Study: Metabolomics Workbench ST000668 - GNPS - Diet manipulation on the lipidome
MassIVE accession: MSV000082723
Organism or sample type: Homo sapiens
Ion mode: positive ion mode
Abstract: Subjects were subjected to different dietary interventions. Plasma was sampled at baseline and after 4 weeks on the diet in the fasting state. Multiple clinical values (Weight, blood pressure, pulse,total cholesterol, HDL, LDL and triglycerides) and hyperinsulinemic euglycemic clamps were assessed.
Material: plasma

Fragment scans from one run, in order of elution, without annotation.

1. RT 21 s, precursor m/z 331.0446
# m/z,intensidade
331.0462,26
299.1375,10
198.0975,33
181.0278,15
180.0852,13
162.1115,100
156.0768,5
145.0509,18
56.9699,5

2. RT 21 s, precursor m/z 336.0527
# m/z,intensidade
331.1484,21
331.0392,5
305.0665,15
299.1424,15
198.0941,10
181.0212,29
177.0455,43
177.0357,12
162.1122,100
160.0165,11
71.0388,22

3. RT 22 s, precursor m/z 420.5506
# m/z,intensidade
340.1184,78
331.0464,9
304.7350,30
302.7405,38
288.7763,17
244.9535,16
226.0445,10
220.9103,25
217.0830,10
201.0561,10
198.0995,71
162.1150,100
140.9042,8
114.8915,54
112.8953,76
104.9896,10
82.9506,23
80.9481,12

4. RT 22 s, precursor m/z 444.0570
# m/z,intensidade
441.9063,22
420.6567,36
405.9569,50
338.1082,52
304.7436,100
302.7648,24
302.7451,24
299.1428,40
288.7668,30
280.8686,59
278.9002,21
276.9012,63
244.9494,39
220.9063,44
198.0953,20
162.1151,29
160.0313,31
114.8910,30

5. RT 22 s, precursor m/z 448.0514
# m/z,intensidade
444.1105,25
443.9005,58
420.8535,100
420.6588,71
405.9622,24
331.0396,32
304.7403,31
302.7501,34
279.9032,26
276.9047,70
246.9457,25
246.8098,25
244.9645,37
222.9044,29
220.9104,35
198.8548,22
186.9949,24
162.1127,34

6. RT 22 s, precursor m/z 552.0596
# m/z,intensidade
443.9056,33
420.8207,76
411.9673,39
383.9684,46
338.0945,64
331.0529,42
304.7379,63
292.8764,40
279.9150,32
278.8983,32
277.9118,32
276.8964,42
268.9957,100
244.9530,49
220.9123,32
192.0389,32
136.9381,86
112.8954,52

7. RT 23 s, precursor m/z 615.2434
# m/z,intensidade
606.9090,80
606.7385,30
605.2357,39
604.9080,100
524.9016,45
522.9039,37
506.9396,32
442.9020,37
440.9056,71
300.9472,50
294.8705,55
292.8757,69
284.9711,50
278.8975,78
276.9014,90
270.8269,34
268.8295,35
260.9284,41

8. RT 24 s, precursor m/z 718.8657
# m/z,intensidade
718.8614,24
692.8538,51
678.8832,20
610.8525,12
594.8751,92
580.9045,16
554.8558,10
512.8733,40
496.8992,73
414.8956,29
398.9239,24
332.8926,33
316.9201,100
300.9463,25
292.8752,15
234.9162,53
218.9435,49
136.9397,18

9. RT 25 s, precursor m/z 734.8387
# m/z,intensidade
734.8376,57
718.8677,27
692.8524,47
636.8593,26
594.8745,89
554.8557,44
538.8875,34
512.8755,33
496.8997,77
456.8801,40
414.8974,37
398.9213,25
332.8938,33
316.9198,100
300.9455,29
292.8747,77
234.9161,39
218.9417,36

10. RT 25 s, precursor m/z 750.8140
# m/z,intensidade
750.8120,52
734.8363,51
718.8665,25
692.8511,27
636.8647,22
594.8760,44
570.8326,43
554.8577,52
538.8879,24
496.8970,45
480.9288,26
472.8554,38
456.8837,35
316.9186,74
300.9474,29
292.8755,100
234.9164,25
218.9426,27

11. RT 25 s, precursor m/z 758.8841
# m/z,intensidade
758.8821,100
750.8129,16
660.9053,30
594.8779,32
578.9022,73
570.8323,13
562.9279,30
554.8562,17
496.8994,37
480.9262,54
414.8961,17
398.9231,26
316.9203,74
300.9464,40
292.8748,30
234.9165,17
218.9425,26
136.9399,12

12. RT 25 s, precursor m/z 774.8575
# m/z,intensidade
774.8557,78
758.8832,53
676.8807,30
660.9031,19
594.8754,70
578.9026,79
562.9282,19
512.8740,14
496.9000,70
480.9243,59
414.8971,23
398.9222,31
332.8936,19
316.9203,100
300.9457,45
234.9166,28
218.9425,34
136.9395,12

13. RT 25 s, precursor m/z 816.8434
# m/z,intensidade
816.8413,19
774.8523,100
758.8824,46
676.8777,30
594.8745,60
578.9012,69
562.9279,13
512.8708,16
496.8992,78
480.9252,43
414.8963,23
398.9227,30
332.8943,23
316.9186,97
300.9448,32
292.8740,12
234.9160,29
218.9429,33

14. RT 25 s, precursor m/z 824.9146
# m/z,intensidade
824.9084,91
774.8557,95
758.8795,45
676.8760,39
660.9064,42
644.9297,41
594.8752,70
578.9009,85
562.9272,52
496.8974,68
480.9246,75
464.9494,30
414.8963,31
398.9226,40
316.9185,100
300.9453,56
234.9153,29
218.9427,31

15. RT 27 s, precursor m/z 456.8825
# m/z,intensidade
456.8810,4
448.9742,14
398.9221,35
382.9489,8
316.9210,49
300.9450,100
292.8765,13
284.9727,46
276.9013,4
269.0011,4
234.9159,16
218.9427,75
202.9687,20
136.9405,6
112.8961,8

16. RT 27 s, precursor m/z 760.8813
# m/z,intensidade
670.8646,20
670.8110,29
572.8342,40
554.8542,19
480.9286,67
472.8550,24
416.8973,21
398.9237,19
392.9047,30
382.9530,18
334.8924,20
318.9174,24
316.9206,100
300.9464,71
294.8720,24
292.8736,66
234.9163,28
218.9429,62

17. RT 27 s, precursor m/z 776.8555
# m/z,intensidade
776.8478,65
760.8726,35
662.8979,28
596.8708,37
514.8663,30
482.9385,25
480.9274,100
416.8958,41
398.9247,40
392.9027,31
318.9169,49
316.9181,91
300.9450,73
294.8720,24
292.8758,43
234.9168,42
218.9427,51
176.8771,28

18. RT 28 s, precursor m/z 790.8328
# m/z,intensidade
776.8517,26
716.8288,27
596.8664,37
554.8708,23
498.9023,23
480.9252,55
474.8613,30
416.8890,33
398.9225,39
340.8828,22
332.8947,24
318.9187,46
316.9182,100
302.9475,28
300.9449,59
294.8736,33
292.8727,43
234.9180,40

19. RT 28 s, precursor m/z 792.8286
# m/z,intensidade
790.8290,34
716.8209,30
692.8600,23
678.8713,29
652.8385,30
594.8875,24
580.8960,41
480.9242,51
414.8946,31
400.9239,25
340.8862,21
334.8944,41
332.8944,35
316.9208,100
300.9466,72
292.8741,30
234.9153,37
218.9408,30

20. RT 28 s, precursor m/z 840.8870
# m/z,intensidade
792.8265,56
790.8218,46
776.8868,42
594.8786,47
580.8965,40
562.9430,71
498.8976,31
496.9029,39
480.9239,64
425.1402,50
416.9023,43
340.8727,32
332.8938,35
318.9177,63
316.9233,100
300.9465,71
234.9177,60
218.9422,56

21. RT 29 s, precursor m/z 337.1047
# m/z,intensidade
332.9021,8
319.0946,100
295.1682,12
295.1354,5
295.0748,9
295.0186,11
295.0049,7
277.1344,5
234.9158,23
220.9428,5
218.9426,19
158.0561,5
138.9409,10
136.9390,66

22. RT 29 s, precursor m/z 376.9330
# m/z,intensidade
376.9299,26
337.2390,8
337.1339,12
337.1045,14
333.1713,20
333.1133,10
320.1562,8
319.0956,100
318.9160,8
295.1548,6
295.0117,30
294.9432,6
294.9233,7
274.9066,7
234.9149,32
218.9431,13
138.9382,8
136.9387,58

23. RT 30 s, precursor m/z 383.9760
# m/z,intensidade
383.9729,57
377.1416,17
376.9349,47
337.2498,11
337.1763,15
337.1092,38
333.2013,12
332.8957,21
319.0922,100
295.0109,40
294.9235,27
278.9492,23
236.9188,13
234.9167,52
218.9442,30
160.8971,14
136.9399,29
59.0549,11

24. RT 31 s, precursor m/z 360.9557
# m/z,intensidade
279.0939,6
278.9534,100
277.0148,10
276.9997,8
274.9099,8
180.9662,4
164.0786,6
160.9060,8
136.9410,36
114.8950,20

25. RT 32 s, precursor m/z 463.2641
# m/z,intensidade
463.2655,44
404.2050,14
387.1788,100
267.1224,11

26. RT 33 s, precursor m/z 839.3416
# m/z,intensidade
839.3398,18
521.3092,4
453.1665,100
425.1363,37

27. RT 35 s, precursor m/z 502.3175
# m/z,intensidade
502.3150,85
437.1929,100
88.1132,50

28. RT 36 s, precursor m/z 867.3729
# m/z,intensidade
867.3674,36
455.0569,9
454.8801,14
454.7208,18
454.5547,24
454.4098,10
454.3786,10
454.2447,7
454.0791,6
454.0580,12
453.1657,100
451.7229,5

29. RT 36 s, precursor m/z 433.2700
# m/z,intensidade
417.2199,4
416.2141,100
282.1413,12
281.1379,8
136.0836,16
135.0803,30
120.0888,41
119.0854,59

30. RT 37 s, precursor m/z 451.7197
# m/z,intensidade
434.2420,16
417.2164,100
416.2135,34
283.1429,5
282.1418,6
136.0827,6
135.0791,9
120.0864,5
119.0838,7

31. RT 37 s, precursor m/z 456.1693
# m/z,intensidade
456.1677,98
434.2417,16
433.2373,6
417.2158,100
416.2129,38
283.1413,5
282.1397,4

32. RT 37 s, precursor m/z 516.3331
# m/z,intensidade
516.3279,20
473.2623,100
460.2668,95
456.1680,5
415.2098,61
281.1369,7
102.1278,33

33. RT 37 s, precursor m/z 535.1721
# m/z,intensidade
535.1642,7
516.3303,27
473.2628,87
460.2676,91
456.1684,8
453.1649,100
437.1864,6
417.2138,4
415.2086,56
281.1400,4

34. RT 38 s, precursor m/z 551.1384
# m/z,intensidade
535.1691,5
516.3297,12
473.2623,32
460.2680,33
453.1660,100
415.2081,22

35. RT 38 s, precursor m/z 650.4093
# m/z,intensidade
650.4035,12
637.3888,100
516.3255,9
473.2632,23
460.2677,20
453.1657,80
415.2117,13
219.1719,8

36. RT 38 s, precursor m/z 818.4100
# m/z,intensidade
818.4146,16
650.4049,15
637.3911,100
551.3174,4
516.3279,6
473.2633,23
460.2669,22
453.1666,83
437.2025,5
432.2390,41
415.2104,79
404.2015,8
387.1792,13
281.1385,7
219.1742,16
135.0800,5
119.0848,18

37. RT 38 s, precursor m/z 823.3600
# m/z,intensidade
823.3694,8
818.4031,8
650.4008,15
637.3911,84
473.2639,12
460.2669,13
453.1665,49
437.1916,40
432.2369,39
415.2106,100
404.2073,9
387.1774,17
281.1367,6
219.1736,9
135.0784,4

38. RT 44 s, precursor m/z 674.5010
# m/z,intensidade
674.5051,100
672.3398,1
657.4779,17
465.3429,1
459.2814,1
437.1907,1
407.2997,1
387.1930,12
349.2583,1
331.1309,13
291.2159,2
275.0681,1
233.1745,4
175.1329,6
175.0158,2
117.0912,1
59.0512,1

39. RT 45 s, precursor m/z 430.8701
# m/z,intensidade
418.2208,7
404.2155,5
387.1920,100
331.1295,60
275.0659,7
175.0155,15
133.0649,6

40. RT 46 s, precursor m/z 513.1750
# m/z,intensidade
513.1796,12
454.1704,100
437.1918,11

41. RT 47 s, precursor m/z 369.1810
# m/z,intensidade
369.1833,51
313.1201,100
257.0561,15
227.0559,14
175.0155,13
147.1203,6
83.0491,8
55.0578,5

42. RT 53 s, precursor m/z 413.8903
# m/z,intensidade
397.2006,75
370.2952,36
370.1875,4
369.1814,5
314.1222,4
313.1209,7
263.1276,28
135.0802,25
133.0647,10
129.0544,5
119.0857,100

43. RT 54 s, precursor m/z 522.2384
# m/z,intensidade
522.2380,12
449.1491,100
397.2002,6
393.0862,33
337.0235,9
260.9917,4

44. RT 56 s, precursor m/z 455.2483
# m/z,intensidade
455.2538,100
453.7156,2
438.3466,2
59.0622,40

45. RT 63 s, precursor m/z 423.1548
# m/z,intensidade
423.1583,100
350.0981,7
343.2563,16
343.2274,11
343.1232,15
299.2868,7
299.2563,51
299.2183,2
299.1976,9
281.2487,4
280.2672,8
243.0627,10
186.9998,13
163.1500,6
163.0963,5
163.0737,45
149.0219,5

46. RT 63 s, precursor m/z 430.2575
# m/z,intensidade
430.2571,14
423.3256,10
423.2648,5
423.2129,6
423.1552,69
406.1644,8
343.2472,4
343.2326,9
343.1553,7
343.1363,6
299.2582,17
263.2369,6
251.1254,26
163.0752,7
133.0641,100
119.0837,10
88.1131,6

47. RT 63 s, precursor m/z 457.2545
# m/z,intensidade
457.2494,14
430.3297,20
430.2570,25
423.3325,17
423.2344,17
423.1935,14
423.1548,76
397.2176,7
385.2002,9
355.2188,11
343.2209,10
337.2079,12
299.2583,22
251.1267,64
163.0741,8
161.1289,21
133.0649,100
59.0629,42

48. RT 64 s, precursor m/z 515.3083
# m/z,intensidade
515.3140,41
502.3146,100
457.2579,24
439.2487,12
430.2570,5
423.1566,10
397.2028,5
263.1267,15
261.1117,14
251.1284,6
161.1329,10
59.0629,16

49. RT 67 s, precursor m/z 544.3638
# m/z,intensidade
468.2999,4
467.3738,19
467.3094,16
467.1822,24
449.3570,8
431.3509,15
413.3386,8
321.2393,100
291.2393,6
184.0730,37
88.1129,17

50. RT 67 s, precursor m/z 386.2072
# m/z,intensidade
383.3293,18
369.1895,7
313.1208,17
279.1549,14
279.0923,12
230.2475,13
219.1413,5
219.0540,5
215.1419,7
209.0790,8
205.0833,5
195.0178,4
191.0712,12
167.0353,5
149.0220,100
119.0837,4

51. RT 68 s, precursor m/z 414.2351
# m/z,intensidade
397.2000,100
386.2055,6
383.3292,16
369.1782,9
313.1202,23
279.1590,8
279.0975,7
263.1254,48
230.2471,7
219.1376,10
215.1429,13
209.0810,9
207.1000,16
159.0796,7
149.0215,35
135.0795,30
133.0634,23
119.0844,45

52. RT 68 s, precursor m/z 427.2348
# m/z,intensidade
427.2304,8
414.2357,11
397.2006,100
386.2066,10
383.3295,12
313.1202,14
279.0897,8
263.1257,57
219.1359,6
215.1409,7
207.1005,16
201.1255,5
199.1116,6
171.1156,5
149.0209,14
135.0788,16
133.0644,12
59.0609,14

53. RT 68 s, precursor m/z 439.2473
# m/z,intensidade
427.2314,13
414.2378,15
397.2006,100
386.2026,12
383.3245,21
313.1198,15
279.1588,6
279.0943,11
263.1272,60
230.2457,6
219.1357,5
215.1418,5
207.1005,23
171.1128,5
149.0217,8
135.0798,8
133.0648,8
119.0841,13

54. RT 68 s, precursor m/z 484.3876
# m/z,intensidade
484.3848,24
468.3096,60
467.3863,6
467.3643,10
450.3026,5
449.3556,5
442.2580,22
431.3486,5
414.2386,5
397.2003,100
383.3278,5
327.2000,6
263.1278,38
207.1016,9
184.0724,26
133.0849,5
88.1119,9

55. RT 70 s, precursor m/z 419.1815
# m/z,intensidade
419.1823,20
318.3001,21
274.2730,100
256.2634,11

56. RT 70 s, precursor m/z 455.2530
# m/z,intensidade
455.2469,12
419.1799,35
318.3014,14
274.2735,100
256.2620,9
59.0623,51

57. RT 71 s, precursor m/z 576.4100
# m/z,intensidade
576.4093,13
520.3385,100
502.3255,4
494.3221,21
184.0724,61

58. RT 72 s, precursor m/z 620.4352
# m/z,intensidade
620.4340,17
576.4072,30
559.3794,8
520.3389,100
494.3234,18
184.0725,26

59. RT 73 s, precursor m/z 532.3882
# m/z,intensidade
532.3912,100
515.3638,17
515.3389,3
403.2261,7
324.2062,18
301.2118,5
301.1406,19
279.1545,8
279.0931,6
277.2151,3
241.0475,2
233.1889,2
177.1165,3
165.0903,4
149.0210,9
147.0811,4
133.0856,8
121.0682,3

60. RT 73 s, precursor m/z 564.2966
# m/z,intensidade
547.2806,8
532.3915,100
532.2826,26
529.4092,5
519.2374,5
515.3646,15
515.3439,7
473.2027,6
413.1958,10
324.2164,11
301.1441,16
279.1594,6
279.1254,6
277.2154,7
241.0359,5
149.0237,7
133.0663,16
119.0836,6

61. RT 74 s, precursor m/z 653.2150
# m/z,intensidade
653.2128,9
612.1827,11
595.1577,16
568.3372,100
550.3295,6
539.0978,5
532.3895,7
184.0721,9

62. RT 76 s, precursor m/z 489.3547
# m/z,intensidade
489.3510,36
481.1985,100
460.2675,33
435.1551,22
415.2108,29
398.3238,14
398.2025,11
397.2014,27
309.1675,8
291.1601,12
250.1145,21
249.1123,68
233.1165,8
231.1013,13
177.1261,6
134.0677,16
133.0648,38
119.0841,7

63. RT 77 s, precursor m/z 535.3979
# m/z,intensidade
535.3953,70
516.3682,8
516.3086,100
489.3524,24
489.3030,8
481.2000,40
460.2700,13
457.2327,35
416.2166,5
415.2112,18
398.2042,9
397.2008,9
339.2503,25
250.1148,9
249.1119,14

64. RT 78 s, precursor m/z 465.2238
# m/z,intensidade
465.2245,38
424.3713,10
424.3416,100
405.1740,13
371.2491,5
371.1985,66
342.2401,6
219.0768,7
215.0801,11
159.0221,15
147.1157,4
133.0639,10

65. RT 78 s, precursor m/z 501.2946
# m/z,intensidade
501.2941,52
488.3589,10
488.3013,53
471.2743,11
465.2224,45
425.2292,11
424.3405,88
405.1656,16
371.1994,57
309.1706,21
281.1364,8
249.1121,100
231.1008,23
215.0844,12
177.1266,11
135.0796,10
133.0647,70
59.0628,82

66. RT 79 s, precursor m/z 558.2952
# m/z,intensidade
558.2958,45
542.3217,100
526.2928,5
499.2203,9
483.2466,51
337.2739,4

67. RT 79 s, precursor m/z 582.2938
# m/z,intensidade
582.2947,73
566.3191,100
558.2942,65
542.3201,78
526.2913,5
523.2234,12
507.2465,52
499.2211,15
483.2479,40

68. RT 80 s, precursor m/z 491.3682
# m/z,intensidade
482.4178,5
482.3199,100
482.1996,10
478.3028,94
464.3093,7
460.2711,9
454.3743,12
337.2745,66
306.2732,10
283.1724,10
263.2287,5
184.0720,53
124.9992,5

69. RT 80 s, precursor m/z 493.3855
# m/z,intensidade
493.3784,12
491.3689,35
491.3203,42
482.4038,6
482.3533,6
482.3238,88
482.2047,15
478.2998,100
465.3560,7
464.3150,11
460.2754,15
454.3683,13
431.1674,5
337.2729,43
283.1750,9
184.0739,43

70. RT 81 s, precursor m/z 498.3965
# m/z,intensidade
498.3959,38
493.3708,10
493.2531,13
491.3750,25
491.3268,33
482.3224,100
482.2942,8
482.2017,10
478.3267,21
478.2924,55
473.3618,9
437.3497,10
337.2715,39
327.2016,20
283.1810,14
184.0726,37
177.1058,12
133.0866,14

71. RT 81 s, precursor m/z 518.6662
# m/z,intensidade
498.3966,32
493.3929,18
493.3081,12
491.3717,28
491.3245,42
482.4069,10
482.3245,100
482.2110,11
481.3814,20
478.3259,20
478.2886,63
465.3740,9
464.3059,11
460.2913,11
454.3703,14
337.2725,68
327.2055,29
184.0728,40

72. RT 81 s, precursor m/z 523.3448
# m/z,intensidade
523.3491,13
520.3394,100
502.3291,18
184.0736,97
124.9997,7

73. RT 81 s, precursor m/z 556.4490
# m/z,intensidade
539.4308,5
523.3485,22
521.4193,13
520.3387,100
503.4101,5
502.3276,22
184.0727,47

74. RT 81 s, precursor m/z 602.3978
# m/z,intensidade
578.3906,6
544.3402,14
523.3502,6
521.4213,7
520.3392,100
502.3289,11
184.0736,18
